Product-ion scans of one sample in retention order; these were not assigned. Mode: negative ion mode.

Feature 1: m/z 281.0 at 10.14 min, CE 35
mz=128.2 int=9
mz=136.8 int=15
mz=144.4 int=9
mz=156.3 int=8
mz=162.4 int=8
mz=192.5 int=16
mz=196.4 int=24
mz=198.6 int=11
mz=200.5 int=11
mz=216.2 int=19
mz=220.4 int=25
mz=232.3 int=30
mz=240.4 int=55
mz=260.4 int=100

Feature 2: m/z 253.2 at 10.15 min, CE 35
mz=136.3 int=5
mz=140.1 int=11
mz=148.4 int=7
mz=166.4 int=7
mz=168.2 int=17
mz=192.3 int=29
mz=204.4 int=27
mz=206.5 int=11
mz=208.4 int=10
mz=212.6 int=10
mz=214.6 int=11
mz=224.4 int=8
mz=232.3 int=100
mz=253.5 int=13

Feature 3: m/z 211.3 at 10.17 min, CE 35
mz=116.1 int=19
mz=136.3 int=66
mz=138.4 int=27
mz=140.2 int=22
mz=142.3 int=22
mz=155.4 int=31
mz=166.4 int=94
mz=167.4 int=14
mz=170.2 int=67
mz=182.4 int=17
mz=190.4 int=100
mz=191.3 int=22
mz=192.3 int=24
mz=211.3 int=35

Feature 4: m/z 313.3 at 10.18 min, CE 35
mz=138.3 int=19
mz=172.4 int=13
mz=180.2 int=31
mz=195.0 int=16
mz=208.6 int=69
mz=228.3 int=21
mz=232.2 int=21
mz=244.6 int=23
mz=248.3 int=27
mz=250.6 int=26
mz=252.3 int=23
mz=268.3 int=36
mz=272.4 int=60
mz=292.3 int=100

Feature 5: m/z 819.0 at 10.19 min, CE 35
mz=171.4 int=38
mz=302.4 int=53
mz=354.3 int=61
mz=362.6 int=39
mz=380.6 int=43
mz=446.3 int=37
mz=452.5 int=37
mz=472.6 int=38
mz=534.5 int=40
mz=554.4 int=44
mz=574.7 int=41
mz=634.6 int=43
mz=798.8 int=46
mz=818.8 int=100

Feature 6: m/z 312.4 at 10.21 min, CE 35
mz=138.2 int=43
mz=248.8 int=43
mz=263.7 int=100

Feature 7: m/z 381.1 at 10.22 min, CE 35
mz=171.5 int=24
mz=256.4 int=45
mz=274.3 int=16
mz=276.4 int=19
mz=300.4 int=97
mz=312.5 int=24
mz=314.4 int=30
mz=316.5 int=19
mz=320.5 int=94
mz=332.4 int=24
mz=336.6 int=22
mz=340.4 int=96
mz=360.4 int=100
mz=362.5 int=41

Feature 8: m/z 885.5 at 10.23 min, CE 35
mz=282.7 int=8
mz=284.6 int=3
mz=300.6 int=31
mz=302.6 int=26
mz=303.5 int=3
mz=314.5 int=6
mz=417.8 int=2
mz=418.6 int=70
mz=438.6 int=3
mz=578.7 int=3
mz=580.8 int=26
mz=598.9 int=6
mz=600.8 int=8
mz=885.3 int=100

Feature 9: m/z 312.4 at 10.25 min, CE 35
mz=263.8 int=35
mz=266.3 int=11
mz=268.9 int=27
mz=272.3 int=81
mz=292.4 int=100
mz=294.3 int=32

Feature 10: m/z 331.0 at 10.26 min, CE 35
mz=134.4 int=10
mz=158.6 int=7
mz=198.2 int=7
mz=206.4 int=22
mz=226.2 int=11
mz=227.5 int=8
mz=242.5 int=20
mz=244.5 int=8
mz=246.4 int=9
mz=270.4 int=14
mz=284.1 int=8
mz=290.3 int=45
mz=310.4 int=100
mz=312.3 int=14

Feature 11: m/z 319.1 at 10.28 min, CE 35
mz=144.4 int=8
mz=148.2 int=13
mz=170.2 int=13
mz=182.4 int=8
mz=194.4 int=25
mz=206.3 int=12
mz=214.4 int=37
mz=218.3 int=8
mz=232.5 int=14
mz=254.4 int=19
mz=258.2 int=14
mz=270.5 int=13
mz=278.5 int=24
mz=298.3 int=100

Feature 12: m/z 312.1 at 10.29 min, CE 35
mz=108.1 int=32
mz=112.3 int=20
mz=123.2 int=39
mz=138.2 int=100
mz=179.5 int=16
mz=182.6 int=32
mz=183.4 int=26
mz=197.1 int=16
mz=204.5 int=36
mz=205.4 int=43
mz=223.4 int=14
mz=263.8 int=49
mz=267.7 int=20
mz=275.3 int=16

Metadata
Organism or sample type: Mus musculus
Mass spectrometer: ABI Sciex 5500 QTrap
Sample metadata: material: embryonic eye lens; genotype: Gpx4 knockout; time: embryonic day 18.5; method: EMS with IDA, negative mode, C18; sample source: Eye lens tissue; chromatography: Reversed phase; Thermo Accucore C18 (100 x 4.6mm, 2um)
Study: Deficiency in glutathione peroxidase 4 (GPX4) results in abnormal lens development and newborn cataract
